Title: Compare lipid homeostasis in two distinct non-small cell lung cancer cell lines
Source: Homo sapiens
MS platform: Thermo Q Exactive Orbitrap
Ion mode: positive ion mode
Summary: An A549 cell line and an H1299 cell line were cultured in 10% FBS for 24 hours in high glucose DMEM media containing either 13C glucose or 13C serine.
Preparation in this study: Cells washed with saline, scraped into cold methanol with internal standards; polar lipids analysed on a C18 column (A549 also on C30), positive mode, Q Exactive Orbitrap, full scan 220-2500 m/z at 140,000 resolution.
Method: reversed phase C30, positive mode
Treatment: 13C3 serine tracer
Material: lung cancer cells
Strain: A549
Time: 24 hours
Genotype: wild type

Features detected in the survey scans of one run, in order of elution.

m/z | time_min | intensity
284.2944 | 17.08 | 1.4e5
828.5065 | 17.09 | 2.9e5
392.2638 | 17.11 | 3.0e5
383.2039 | 17.11 | 2.1e5
840.5894 | 17.12 | 4.5e5
341.3044 | 17.12 | 1.5e5
362.2251 | 17.14 | 2.0e5
226.2525 | 17.15 | 3.5e5
740.5221 | 17.18 | 4.7e5
238.0861 | 17.18 | 2.2e5
1392.2204 | 17.19 | 4.5e5
402.3563 | 17.19 | 2.9e5
800.7222 | 17.21 | 3.9e5
246.9819 | 17.21 | 2.3e5
1350.2735 | 17.25 | 3.4e5
300.8908 | 17.25 | 2.1e5
403.3679 | 17.28 | 4.1e5
419.3285 | 17.31 | 2.0e5
740.5771 | 17.32 | 4.1e5
761.7235 | 17.32 | 2.4e5
368.3880 | 17.33 | 2.9e5
402.3559 | 17.33 | 2.0e5
804.4899 | 17.35 | 4.3e5
660.6027 | 17.35 | 2.5e5
803.4953 | 17.38 | 2.5e5
355.2876 | 17.38 | 2.1e5
853.5915 | 17.39 | 4.3e5
764.5220 | 17.39 | 2.3e5
646.6330 | 17.39 | 1.9e5
735.5617 | 17.41 | 3.1e5
651.6412 | 17.41 | 2.7e5
362.2249 | 17.41 | 2.4e5
813.7083 | 17.41 | 1.7e5
385.3457 | 17.43 | 3.6e5
392.2638 | 17.43 | 2.5e5
309.2265 | 17.43 | 1.5e5
691.6709 | 17.45 | 3.2e5
700.5722 | 17.45 | 2.6e5
786.7074 | 17.45 | 1.9e5
855.5877 | 17.45 | 1.9e5
